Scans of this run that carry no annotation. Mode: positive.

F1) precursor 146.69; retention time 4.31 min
No.          mass/charge  norm. int.
1            105.01       6
2            117.94       4
3            119.16       13
4            119.86       3
5            128.74       100
6            129.92       4
7            131.03       2
8            135.93       8

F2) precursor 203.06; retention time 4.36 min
No.          mass/charge  norm. int.
1            110.59       14
2            111.73       17
3            128.86       58
4            129.83       100
5            130.92       10
6            147.89       20
7            175.29       13
8            184.06       43
9            185.11       76
10           203.43       10

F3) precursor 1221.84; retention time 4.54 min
No.          mass/charge  norm. int.
1            554.17       4
2            776.00       4
3            777.81       5
4            878.11       24
5            889.93       10
6            977.97       22
7            989.48       6
8            990.10       34
9            1089.97      100
10           1221.91      19

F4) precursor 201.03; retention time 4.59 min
No.          mass/charge  norm. int.
1            110.80       17
2            127.08       2
3            128.14       6
4            128.81       100
5            146.09       4
6            146.79       14
7            164.95       2
8            182.90       23

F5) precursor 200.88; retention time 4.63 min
No.          mass/charge  norm. int.
1            82.82        3
2            110.80       28
3            127.77       6
4            128.83       100
5            146.68       23
6            182.04       3
7            182.93       46
8            186.92       3

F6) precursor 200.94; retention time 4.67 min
No.          mass/charge  norm. int.
1            110.88       26
2            126.90       3
3            127.83       4
4            128.78       100
5            145.94       2
6            146.83       22
7            154.09       2
8            182.88       30

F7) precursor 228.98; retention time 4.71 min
No.          mass/charge  norm. int.
1            82.84        8
2            110.77       7
3            128.20       7
4            128.85       55
5            140.87       15
6            146.75       72
7            192.97       22
8            210.13       3
9            210.92       100
10           228.84       3

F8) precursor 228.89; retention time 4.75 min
No.          mass/charge  norm. int.
1            71.13        3
2            82.81        5
3            110.79       8
4            127.95       5
5            128.84       54
6            140.96       12
7            146.78       83
8            192.95       32
9            209.92       6
10           210.83       100

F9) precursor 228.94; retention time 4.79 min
No.          mass/charge  norm. int.
1            82.78        3
2            100.75       3
3            109.94       3
4            110.98       5
5            128.83       39
6            140.85       7
7            146.14       6
8            146.82       58
9            192.87       16
10           210.84       100

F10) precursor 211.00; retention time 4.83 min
No.          mass/charge  norm. int.
1            69.99        17
2            85.89        22
3            110.88       9
4            126.89       12
5            146.91       8
6            154.47       7
7            175.00       9
8            183.07       55
9            192.90       100
10           193.99       13

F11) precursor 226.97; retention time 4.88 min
No.          mass/charge  norm. int.
1            85.95        42
2            99.84        7
3            133.10       5
4            159.08       6
5            180.93       24
6            181.94       4
7            194.76       12
8            196.99       5
9            198.62       23
10           209.00       100

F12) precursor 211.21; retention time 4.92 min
No.          mass/charge  norm. int.
1            69.96        18
2            70.87        6
3            86.02        11
4            119.11       6
5            126.92       21
6            138.00       8
7            140.94       9
8            175.00       10
9            183.09       44
10           192.98       100

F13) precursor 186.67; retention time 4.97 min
No.          mass/charge  norm. int.
1            66.72        9
2            128.98       27
3            135.71       11
4            146.67       25
5            158.87       15
6            163.78       60
7            172.73       41
8            180.43       19
9            181.60       100
10           186.43       8

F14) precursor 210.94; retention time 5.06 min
No.          mass/charge  norm. int.
1            69.93        18
2            85.98        17
3            126.81       21
4            141.01       14
5            146.96       9
6            175.00       11
7            182.26       10
8            183.04       64
9            192.94       100
10           194.20       14

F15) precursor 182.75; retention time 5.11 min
No.          mass/charge  norm. int.
1            107.12       5
2            110.83       10
3            128.91       30
4            138.44       5
5            141.87       12
6            159.58       100
7            164.92       5
8            169.01       5
9            177.65       4
10           182.66       4

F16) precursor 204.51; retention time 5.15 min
No.          mass/charge  norm. int.
1            93.98        62
2            121.08       22
3            166.89       22
4            176.97       100
5            185.99       22
6            187.01       22
7            189.92       28
8            192.46       41
9            193.68       53
10           204.55       23

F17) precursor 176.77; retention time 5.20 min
No.          mass/charge  norm. int.
1            108.99       6
2            119.98       3
3            135.01       11
4            148.46       11
5            150.63       4
6            157.94       3
7            158.96       100
8            161.99       3
9            176.87       49

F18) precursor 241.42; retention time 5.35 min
No.          mass/charge  norm. int.
1            180.71       16
2            185.05       17
3            190.72       41
4            208.41       18
5            212.90       36
6            223.02       50
7            226.74       100
8            231.44       21
9            235.45       20
10           241.56       30

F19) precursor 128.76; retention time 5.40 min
No.          mass/charge  norm. int.
1            43.82        2
2            57.41        2
3            69.09        3
4            82.94        2
5            83.73        3
6            100.99       16
7            110.22       15
8            110.93       100
9            128.75       3

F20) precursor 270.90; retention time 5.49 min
No.          mass/charge  norm. int.
1            98.68        43
2            106.74       37
3            116.87       64
4            149.02       59
5            152.84       41
6            219.07       42
7            237.14       93
8            246.73       65
9            252.16       39
10           270.82       100

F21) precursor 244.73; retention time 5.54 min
No.          mass/charge  norm. int.
1            69.98        32
2            89.94        29
3            120.17       86
4            150.80       36
5            151.47       39
6            152.69       43
7            216.97       100
8            226.16       36
9            227.12       71
10           231.47       43

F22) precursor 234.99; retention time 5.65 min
No.          mass/charge  norm. int.
1            162.09       8
2            179.02       16
3            198.55       5
4            199.34       7
5            216.34       8
6            217.00       100
7            227.18       2
8            230.74       5
9            234.93       7

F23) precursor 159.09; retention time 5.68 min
No.          mass/charge  norm. int.
1            78.93        20
2            96.82        56
3            106.72       23
4            122.97       19
5            125.00       20
6            128.69       19
7            130.88       100
8            134.97       11
9            146.79       13
10           148.71       16

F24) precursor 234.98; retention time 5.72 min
No.          mass/charge  norm. int.
1            122.87       8
2            137.50       12
3            147.06       6
4            162.00       12
5            179.16       11
6            199.06       11
7            205.14       6
8            216.87       100
9            228.59       6
10           234.95       6

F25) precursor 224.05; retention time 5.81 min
No.          mass/charge  norm. int.
1            93.09        16
2            120.92       18
3            142.09       3
4            164.85       100
5            179.05       6
6            195.01       5
7            200.74       4
8            203.33       6
9            205.03       6
10           214.30       9

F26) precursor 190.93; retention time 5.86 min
No.          mass/charge  norm. int.
1            70.85        48
2            96.77        39
3            145.75       21
4            148.70       54
5            158.96       100
6            160.78       48
7            162.95       20
8            166.66       41
9            168.73       20
10           172.84       64

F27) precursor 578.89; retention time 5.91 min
No.          mass/charge  norm. int.
1            245.18       15
2            492.51       8
3            499.20       24
4            506.83       16
5            507.56       21
6            538.51       15
7            541.18       13
8            542.36       27
9            559.83       100
10           578.66       10

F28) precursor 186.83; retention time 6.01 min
No.          mass/charge  norm. int.
1            114.80       20
2            128.87       72
3            135.78       31
4            142.56       21
5            146.74       25
6            153.64       34
7            163.77       100
8            172.71       32
9            180.90       19
10           181.64       87

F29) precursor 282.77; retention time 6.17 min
No.          mass/charge  norm. int.
1            109.21       13
2            188.86       19
3            218.80       81
4            225.83       21
5            231.75       13
6            235.16       23
7            236.46       57
8            258.24       25
9            259.42       100
10           282.89       31

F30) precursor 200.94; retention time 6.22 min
No.          mass/charge  norm. int.
1            100.99       6
2            110.86       15
3            127.26       2
4            128.75       100
5            146.72       18
6            182.28       6
7            182.92       34
8            200.77       3

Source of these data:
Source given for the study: lichen-associated bacterial communities
Mass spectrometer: Ion trap LC/MS Thermo
Study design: Extracts of bacteria associated with lichens were profiled by LC-MS in positive mode. The design has no explicit treatment groups; each run is a different isolate or community.
Preparation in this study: Bacterial extracts analysed by LC-MS on a Thermo ion trap instrument in positive ionisation mode.
Sample: method: positive mode, ion trap LC-MS
Dataset: lichen-associated bacterial communities extracts positive mode
MassIVE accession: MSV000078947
